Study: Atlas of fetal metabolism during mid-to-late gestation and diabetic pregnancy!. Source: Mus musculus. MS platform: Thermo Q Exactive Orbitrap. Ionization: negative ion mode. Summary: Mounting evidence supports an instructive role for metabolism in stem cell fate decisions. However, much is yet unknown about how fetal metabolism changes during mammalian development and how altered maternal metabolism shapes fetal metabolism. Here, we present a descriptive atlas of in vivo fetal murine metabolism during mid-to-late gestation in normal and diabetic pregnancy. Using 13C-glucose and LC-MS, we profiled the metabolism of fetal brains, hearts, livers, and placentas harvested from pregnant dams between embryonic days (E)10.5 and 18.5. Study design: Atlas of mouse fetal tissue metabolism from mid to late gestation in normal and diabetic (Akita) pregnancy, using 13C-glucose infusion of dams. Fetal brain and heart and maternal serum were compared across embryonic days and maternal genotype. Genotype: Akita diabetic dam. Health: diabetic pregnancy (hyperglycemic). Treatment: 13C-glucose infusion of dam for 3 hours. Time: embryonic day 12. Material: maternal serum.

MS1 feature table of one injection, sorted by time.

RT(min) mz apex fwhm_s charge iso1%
7.66 231.0610 3.4e5 20 - -
7.66 225.0980 3.1e5 17 - -
7.66 343.0441 1.9e5 15 - -
7.66 103.9973 1.7e5 132 - -
7.66 171.0178 1.6e5 23 - -
7.66 273.0063 1.4e5 24 - -
7.66 275.0455 1.1e5 52 - -
7.66 341.1074 1.1e5 12 - -
7.66 444.1699 1.0e5 15 - -
7.66 155.0446 1.0e5 15 - -
7.71 291.2078 3.7e5 18 - -
7.71 130.9992 3.2e5 20 - -
7.71 460.0981 2.6e5 18 - -
7.71 578.1482 2.4e5 24 - -
7.71 170.9954 2.2e5 88 - -
7.71 291.0554 2.0e5 30 - -
7.71 144.0047 1.7e5 29 - -
7.71 190.0619 1.4e5 12 - -
7.71 182.8981 1.3e5 83 - -
7.71 203.1025 8.4e4 18 - -
7.76 72.7706 4.5e5 27 - -
7.76 328.9907 4.0e5 18 - -
7.76 839.1282 3.8e5 15 1 47
7.76 422.0705 3.4e5 15 - -
7.76 587.0879 3.3e5 11 - -
7.76 462.0657 3.0e5 11 - -
7.76 545.1021 2.6e5 15 - -
7.76 254.0419 1.8e5 15 - -
7.76 344.0039 1.3e5 15 - -
7.76 461.0819 1.2e5 12 - -
7.76 448.1972 1.1e5 24 - -
7.81 329.5311 4.8e5 14 - -
7.81 80.1195 4.3e5 18 - -
7.81 164.0158 4.0e5 24 - -
7.81 725.0582 3.9e5 14 - -
7.81 164.0246 3.6e5 14 - -
7.81 169.9750 3.5e5 18 - -
7.81 164.0192 3.5e5 21 - -
7.81 328.9969 3.3e5 15 - -
7.81 123.0415 3.2e5 21 - -
7.81 168.0049 2.9e5 18 - -
7.81 616.0948 2.5e5 14 - -
7.81 513.0841 2.5e5 15 - -
7.81 597.5975 2.3e5 18 3 99
7.81 244.0002 2.0e5 14 - -
7.81 540.1160 1.3e5 24 - -
7.81 73.2298 1.3e5 18 - -
7.81 272.0318 1.1e5 15 - -
7.81 140.0006 1.1e5 15 - -
7.81 125.9848 1.0e5 18 - -
7.81 214.0475 9.5e4 11 - -
7.81 86.0225 7.5e4 24 - -
7.81 187.0708 7.5e4 27 - -
7.81 239.1389 6.2e4 121 - -
7.86 290.9445 3.8e5 18 - -
7.86 291.1518 3.0e5 30 - -
7.86 476.0819 2.5e5 15 - -
7.86 311.0178 2.5e5 24 - -
7.86 284.0316 2.2e5 18 - -
7.86 183.9906 2.0e5 18 - -
7.86 576.0894 1.7e5 21 2 97
7.86 90.9697 1.6e5 21 - -
7.86 247.0162 1.5e5 18 - -
7.86 292.1367 1.5e5 33 - -
7.86 411.0722 1.1e5 30 - -
7.86 77.2962 9.6e4 12 - -
7.86 112.9594 9.4e4 74 - -
7.90 156.0419 4.8e5 15 - -
7.90 71.4553 4.5e5 15 - -
7.90 643.5887 4.4e5 18 1 36
7.90 155.9705 4.3e5 16 - -
7.90 291.0154 4.1e5 21 - -
7.90 957.1468 4.0e5 16 1 55
7.90 155.9985 3.6e5 12 - -
7.90 248.0173 3.2e5 12 - -
7.90 291.0352 3.2e5 30 - -
7.90 156.0734 3.0e5 24 - -
7.90 273.0717 2.7e5 30 - -
7.90 164.0362 2.7e5 27 - -
7.90 823.1510 2.7e5 15 1 71
7.90 312.9767 2.6e5 15 - -
7.90 647.0820 2.4e5 21 - -
7.90 321.0405 2.4e5 15 - -
7.90 156.0267 2.0e5 18 - -
7.90 493.1138 2.0e5 24 - -
7.90 809.1062 2.0e5 12 - -
7.90 494.1170 1.7e5 16 - -
7.90 155.9943 1.5e5 12 - -
7.90 314.1117 1.4e5 16 - -
7.90 71.4542 1.2e5 15 - -
7.90 253.0305 1.1e5 28 - -
7.90 499.1338 1.1e5 21 - -
7.90 829.1712 9.7e4 18 - -
7.90 110.0074 8.3e4 18 - -
7.90 153.9969 8.2e4 18 - -
7.90 244.9633 7.4e4 125 - -
7.95 635.0987 3.8e5 18 2 74
7.95 605.1410 3.0e5 21 1 59
7.95 78.2630 2.4e5 21 - -
7.95 504.1246 2.4e5 16 1 37
7.95 438.0655 2.2e5 18 - -
7.95 247.5171 1.7e5 16 - -
7.95 800.1175 1.7e5 16 1 79
7.95 145.5382 1.7e5 21 - -
7.95 459.1200 1.4e5 24 - -
7.95 222.4829 1.2e5 62 - -
7.95 268.0541 1.2e5 18 - -
7.95 315.1072 1.1e5 16 - -
7.95 212.0640 9.3e4 16 - -
7.95 159.1122 7.9e4 16 - -
7.95 801.6177 7.5e4 13 - -
8.01 156.0005 4.1e5 16 - -
8.01 495.0391 3.0e5 16 - -
8.01 335.0333 2.4e5 28 - -
8.01 156.0279 2.4e5 16 - -
8.01 155.9686 2.2e5 18 - -
8.01 313.1289 2.1e5 22 - -
8.01 156.0442 1.8e5 28 - -
8.01 314.9875 9.9e4 16 - -
8.01 941.1689 8.6e4 16 1 71
8.01 569.1013 7.6e4 12 - -
8.01 327.0670 7.4e4 28 - -
8.01 114.0542 6.4e4 30 - -
8.06 242.9957 1.9e5 22 - -
8.06 182.9357 1.5e5 51 - -
8.06 166.0274 1.5e5 18 - -
8.06 488.1459 1.4e5 16 - -
8.06 252.0172 1.1e5 16 - -
8.06 216.0694 5.0e4 34 - -
8.12 166.0208 3.9e5 31 - -
8.12 341.9975 3.6e5 22 - -
8.12 312.8989 1.8e5 25 - -
8.12 160.0599 1.4e5 18 - -
8.12 168.0484 6.2e4 18 - -
8.12 275.0453 5.9e4 28 - -
8.12 133.0319 5.3e4 21 - -
8.16 159.0282 3.9e5 21 - -
8.16 286.0015 2.2e5 21 - -
8.16 177.9911 2.0e5 21 - -
8.16 683.0317 8.7e4 12 - -
8.16 669.0513 7.9e4 15 - -
8.16 115.0384 7.6e4 69 - -
8.16 682.0324 4.9e4 12 - -
8.16 185.0262 4.1e4 73 - -
8.16 685.0297 3.5e4 12 - -
8.22 176.9918 3.1e5 18 2 18
8.22 607.1294 2.6e5 37 1 27
8.22 558.0620 1.0e5 18 - -
8.22 177.0391 7.8e4 57 - -
8.22 667.0545 6.8e4 15 1 61
8.22 315.0998 4.6e4 38 - -
8.22 184.8931 4.4e4 76 - -
8.22 265.0075 4.0e4 12 - -
8.22 154.0857 3.8e4 79 - -
8.27 463.0952 2.5e5 15 - -
8.27 182.9883 1.4e5 85 - -
8.27 131.0243 1.3e5 12 - -
8.27 174.0110 1.3e5 18 - -
8.27 373.0635 1.1e5 19 - -
8.27 379.0669 5.8e4 28 - -
8.27 96.0075 5.2e4 79 - -
8.27 347.1280 4.4e4 15 - -
8.27 281.2477 3.3e4 67 - -
8.31 173.4952 4.9e5 19 - -
8.31 274.1035 3.4e5 19 1 29
8.31 229.0105 2.1e5 19 - -
8.31 291.0241 1.9e5 22 - -
8.31 112.0387 1.3e5 28 - -
8.31 152.0450 1.3e5 28 - -
8.31 328.9583 1.3e5 18 - -
8.31 190.0164 1.1e5 25 - -
8.31 371.0814 1.1e5 31 - -
8.31 191.0465 8.2e4 28 - -
8.31 196.0439 8.0e4 51 - -
8.31 80.9731 8.0e4 18 - -
8.31 190.9486 6.5e4 35 - -
8.31 363.0315 6.2e4 18 - -
8.31 255.0462 5.9e4 22 - -
8.31 678.0365 5.7e4 24 - -
8.31 146.9814 5.4e4 28 - -
8.31 501.1190 4.3e4 12 - -
8.31 563.1133 4.2e4 22 - -
8.31 485.0645 4.2e4 15 - -
8.31 184.9511 3.5e4 73 - -
8.31 105.0541 2.8e4 73 - -
8.37 111.0071 3.4e5 31 - -
8.37 173.9939 2.2e5 18 - -
8.37 165.0389 2.2e5 35 - -
8.37 197.0384 2.1e5 31 - -
8.37 215.0492 9.6e4 28 - -
8.37 182.9540 9.4e4 38 - -
8.37 190.9883 9.2e4 18 - -
8.37 341.1077 9.0e4 31 - -
8.37 397.0774 8.7e4 25 - -
8.37 483.1082 8.4e4 28 - -
8.37 182.8950 7.8e4 24 - -
8.37 147.0085 7.3e4 31 - -
8.37 346.0542 6.6e4 18 - -
8.37 677.0378 6.4e4 18 - -
8.37 130.9970 4.9e4 25 - -
